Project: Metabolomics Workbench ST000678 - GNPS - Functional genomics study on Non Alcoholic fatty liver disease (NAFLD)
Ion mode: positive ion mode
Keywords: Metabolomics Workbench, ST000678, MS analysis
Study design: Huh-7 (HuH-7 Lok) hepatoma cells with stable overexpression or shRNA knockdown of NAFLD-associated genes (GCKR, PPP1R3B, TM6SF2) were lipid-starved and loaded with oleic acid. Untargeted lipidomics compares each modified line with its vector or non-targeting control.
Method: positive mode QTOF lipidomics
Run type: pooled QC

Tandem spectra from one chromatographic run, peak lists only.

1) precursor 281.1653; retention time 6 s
m/e INTENSITY
84.082 26
121.027 32
122.032 33
149.022 539
150.026 744
151.028 1000
205.086 37
206.090 82
207.091 171
281.164 334

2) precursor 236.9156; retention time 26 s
m/e INTENSITY
136.940 542
138.938 1000
236.916 400

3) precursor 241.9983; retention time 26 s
m/e INTENSITY
98.976 16
112.894 26
114.892 41
121.933 16
160.034 75
165.967 53
183.001 30
225.120 24
225.142 18
241.999 1000

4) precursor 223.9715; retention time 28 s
m/e INTENSITY
59.050 44
73.067 194
89.061 20
112.896 58
121.028 16
131.107 155
164.059 27
165.993 53
207.158 495
223.971 1000

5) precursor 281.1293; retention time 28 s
m/e INTENSITY
69.035 189
107.084 302
135.079 1000
147.065 162
149.022 380
150.026 511
151.026 725
206.082 127
207.013 154
207.090 155

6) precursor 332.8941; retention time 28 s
m/e INTENSITY
136.940 1000
168.950 27
234.917 912
251.115 27
332.898 379

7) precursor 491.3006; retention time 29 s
m/e INTENSITY
104.107 97
105.112 28
265.132 122
392.912 19
393.048 13
393.171 15
409.165 202
431.118 19
431.138 22
491.297 1000

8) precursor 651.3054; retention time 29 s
m/e INTENSITY
265.131 514
425.137 1000
651.302 240

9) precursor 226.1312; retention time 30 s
m/e INTENSITY
83.060 35
84.076 36
84.084 41
137.063 46
143.121 47
143.152 217
185.093 79
191.106 36
208.171 37
226.130 1000

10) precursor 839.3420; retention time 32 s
m/e INTENSITY
425.136 395
453.166 1000
839.339 135

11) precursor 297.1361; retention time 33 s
m/e INTENSITY
105.070 99
133.064 1000
149.023 419
150.026 379
151.076 33
205.083 58
206.090 136
279.122 95
279.230 77
280.164 216

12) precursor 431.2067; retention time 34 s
m/e INTENSITY
105.070 22
119.087 39
129.053 29
133.065 1000
135.078 22
151.075 40
279.123 188
297.133 932
413.196 21
415.210 87

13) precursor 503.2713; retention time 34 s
m/e INTENSITY
72.082 480
88.113 485
89.109 1000
415.209 22
501.708 38

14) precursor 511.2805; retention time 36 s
m/e INTENSITY
97.077 397
125.107 23
437.193 214
453.164 1000
511.278 875

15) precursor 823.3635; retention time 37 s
m/e INTENSITY
409.162 325
437.194 1000
453.167 60
823.365 429

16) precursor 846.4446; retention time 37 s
m/e INTENSITY
119.086 101
135.080 28
281.138 66
415.211 1000
432.238 532
846.443 273

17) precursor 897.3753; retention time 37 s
m/e INTENSITY
453.167 1000
483.168 654
897.370 337

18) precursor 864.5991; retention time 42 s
m/e INTENSITY
415.213 1000
416.214 709
417.214 417
432.242 469
433.235 438
434.249 315
449.233 300
450.165 298
450.241 330
453.165 740

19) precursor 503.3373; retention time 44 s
m/e INTENSITY
72.083 468
88.077 26
88.113 795
89.109 1000
119.086 49
415.213 83
416.213 34
437.191 35
501.708 44

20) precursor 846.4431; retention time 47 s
m/e INTENSITY
119.086 83
135.080 23
281.139 58
415.212 1000
432.239 307
846.443 200

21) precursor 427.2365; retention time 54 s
m/e INTENSITY
59.063 217
119.085 10
284.178 8
409.273 9
409.318 8
410.318 34
427.235 1000

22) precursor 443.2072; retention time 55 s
m/e INTENSITY
59.062 953
119.085 893
120.087 78
135.082 69
147.118 52
291.122 56
301.143 81
360.959 57
398.204 125
443.212 1000

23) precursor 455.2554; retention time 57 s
m/e INTENSITY
59.063 174
402.337 9
455.255 1000

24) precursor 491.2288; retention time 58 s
m/e INTENSITY
59.062 126
119.086 16
409.127 18
409.172 27
432.217 15
433.140 9
456.244 27
456.355 9
473.292 18
491.233 1000

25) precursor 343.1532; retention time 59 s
m/e INTENSITY
105.035 269
163.075 1000
227.048 71
241.986 73
252.070 51
254.248 27
263.148 35
301.140 93
302.147 484
308.260 37

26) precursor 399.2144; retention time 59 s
m/e INTENSITY
119.086 219
175.015 40
227.048 87
250.098 41
283.108 69
287.069 206
317.116 195
338.971 52
343.131 1000
381.315 48

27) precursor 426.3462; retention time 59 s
m/e INTENSITY
88.113 60
89.061 29
119.087 29
133.083 87
171.169 41
177.111 50
283.172 89
285.238 56
409.313 640
426.342 1000

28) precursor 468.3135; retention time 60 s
m/e INTENSITY
104.107 88
184.073 1000
239.149 119
283.177 64
395.104 53
427.134 85
450.294 141
450.320 61
451.166 194
451.374 193

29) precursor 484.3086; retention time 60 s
m/e INTENSITY
88.113 296
89.062 56
133.085 86
177.108 57
229.220 36
327.203 325
391.314 74
424.188 45
467.358 539
484.305 1000

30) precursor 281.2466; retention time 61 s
m/e INTENSITY
121.030 36
133.066 49
149.023 505
150.026 687
151.028 1000
205.088 39
206.087 68
207.093 161
263.234 36
281.249 156

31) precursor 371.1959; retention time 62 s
m/e INTENSITY
59.062 541
129.056 42
175.013 121
185.127 59
221.152 37
268.263 250
268.285 36
275.282 62
315.136 285
371.200 1000

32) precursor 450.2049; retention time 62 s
m/e INTENSITY
88.110 51
119.086 307
135.077 81
391.168 69
397.296 101
397.318 132
415.320 183
433.175 1000
433.341 63
450.205 411

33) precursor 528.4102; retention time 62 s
m/e INTENSITY
89.059 15
117.088 11
133.085 47
177.108 23
221.137 11
229.218 14
371.221 100
511.357 12
511.388 200
528.410 1000

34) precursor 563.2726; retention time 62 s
m/e INTENSITY
59.062 52
267.180 13
285.167 24
503.208 14
503.229 28
504.256 9
563.276 1000

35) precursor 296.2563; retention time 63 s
m/e INTENSITY
121.028 29
149.023 1000
205.084 166
279.159 238
296.255 97

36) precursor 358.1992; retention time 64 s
m/e INTENSITY
59.064 45
205.086 51
229.042 44
256.965 304
313.144 69
317.026 39
323.251 57
341.092 1000
341.279 38
358.203 346

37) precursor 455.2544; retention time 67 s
m/e INTENSITY
59.062 390
395.159 8
396.237 11
402.349 27
411.165 11
414.265 11
453.730 8
455.255 1000

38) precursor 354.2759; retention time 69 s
m/e INTENSITY
88.112 658
187.115 42
196.126 47
197.129 67
319.186 73
337.171 47
337.238 80
337.282 327
337.307 61
354.272 1000

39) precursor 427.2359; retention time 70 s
m/e INTENSITY
59.062 185
88.113 20
119.088 25
119.099 12
133.069 16
315.176 57
321.724 45
323.034 32
385.187 28
427.235 1000

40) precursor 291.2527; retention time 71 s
m/e INTENSITY
85.099 186
89.061 373
133.061 175
133.085 175
151.094 1000
249.120 80
256.184 40
273.217 334
274.150 125
274.179 314

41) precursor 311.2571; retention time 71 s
m/e INTENSITY
85.036 297
123.038 357
133.066 465
221.122 479
228.131 730
252.137 426
293.180 368
293.250 460
294.201 1000
294.219 415

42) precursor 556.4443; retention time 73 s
m/e INTENSITY
133.083 46
133.094 31
177.118 50
201.180 43
327.193 32
371.223 126
496.172 95
539.415 98
539.441 46
556.441 1000

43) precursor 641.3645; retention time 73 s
m/e INTENSITY
313.273 32
363.289 143
364.288 366
568.192 172
581.091 28
606.297 34
606.317 55
624.263 266
624.320 241
641.362 1000

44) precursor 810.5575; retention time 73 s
m/e INTENSITY
133.087 9
184.071 66
247.204 13
291.232 16
397.201 198
397.239 13
414.217 9
793.509 25
793.543 51
810.558 1000

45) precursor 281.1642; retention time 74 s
m/e INTENSITY
121.027 46
122.031 40
123.033 36
149.023 583
150.026 901
151.028 1000
205.083 26
206.083 35
207.093 207
281.163 230

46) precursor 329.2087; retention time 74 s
m/e INTENSITY
98.983 80
174.992 53
252.994 40
253.008 17
268.264 120
270.146 9
294.245 22
312.225 44
312.263 45
329.208 1000

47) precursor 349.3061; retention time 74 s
m/e INTENSITY
59.062 562
71.061 47
149.024 30
253.994 40
265.171 30
314.267 44
332.174 45
332.253 34
332.293 45
349.306 1000

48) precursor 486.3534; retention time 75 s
m/e INTENSITY
59.060 16
71.062 14
88.112 333
89.060 9
89.112 9
149.134 15
314.270 21
399.253 84
469.258 27
486.353 1000

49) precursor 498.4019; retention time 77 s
m/e INTENSITY
89.059 41
133.086 51
177.111 34
283.174 12
313.273 52
327.198 176
372.974 31
480.274 24
481.372 289
498.397 1000

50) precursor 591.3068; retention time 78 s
m/e INTENSITY
59.063 54
133.082 26
291.231 44
292.238 68
313.151 20
313.234 265
336.277 21
448.242 24
574.406 212
591.305 1000

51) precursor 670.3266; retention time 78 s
m/e INTENSITY
523.162 67
525.192 23
579.225 203
581.240 71
597.236 156
635.289 263
653.295 1000
670.326 763

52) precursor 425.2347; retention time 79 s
m/e INTENSITY
88.113 92
133.065 610
135.083 194
141.090 124
177.125 143
177.140 83
233.125 128
291.161 465
408.333 141
425.229 1000

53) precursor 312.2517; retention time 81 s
m/e INTENSITY
89.058 95
91.056 124
168.087 93
183.100 729
221.113 246
270.150 95
277.218 216
295.210 433
295.228 536
312.256 1000

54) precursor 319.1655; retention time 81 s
m/e INTENSITY
59.065 125
214.953 93
236.132 107
257.270 91
283.284 167
284.227 167
301.207 98
301.248 98
301.288 315
319.170 1000

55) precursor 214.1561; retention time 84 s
m/e INTENSITY
85.037 147
113.036 385
113.949 129
127.086 217
155.084 247
172.142 123
172.986 198
172.995 141
197.079 188
197.127 1000

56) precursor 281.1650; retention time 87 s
m/e INTENSITY
122.033 42
127.087 33
149.022 475
150.025 813
151.026 1000
203.071 41
205.081 49
206.088 90
207.090 204
281.165 332

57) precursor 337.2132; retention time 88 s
m/e INTENSITY
59.062 1000
254.143 23
279.098 44
320.284 35
337.213 707

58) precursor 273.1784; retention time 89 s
m/e INTENSITY
59.063 85
88.111 15
121.097 17
171.115 14
255.170 29
256.159 25
256.199 34
256.229 213
256.259 55
273.180 1000

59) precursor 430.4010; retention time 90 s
m/e INTENSITY
267.165 230
269.168 320
297.301 242
310.220 570
329.206 459
395.280 280
412.193 228
412.299 228
413.328 1000
430.396 991

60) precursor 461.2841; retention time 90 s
m/e INTENSITY
59.062 254
119.087 45
401.150 30
416.198 46
416.218 69
426.314 31
443.269 36
443.306 40
444.333 56
461.279 1000
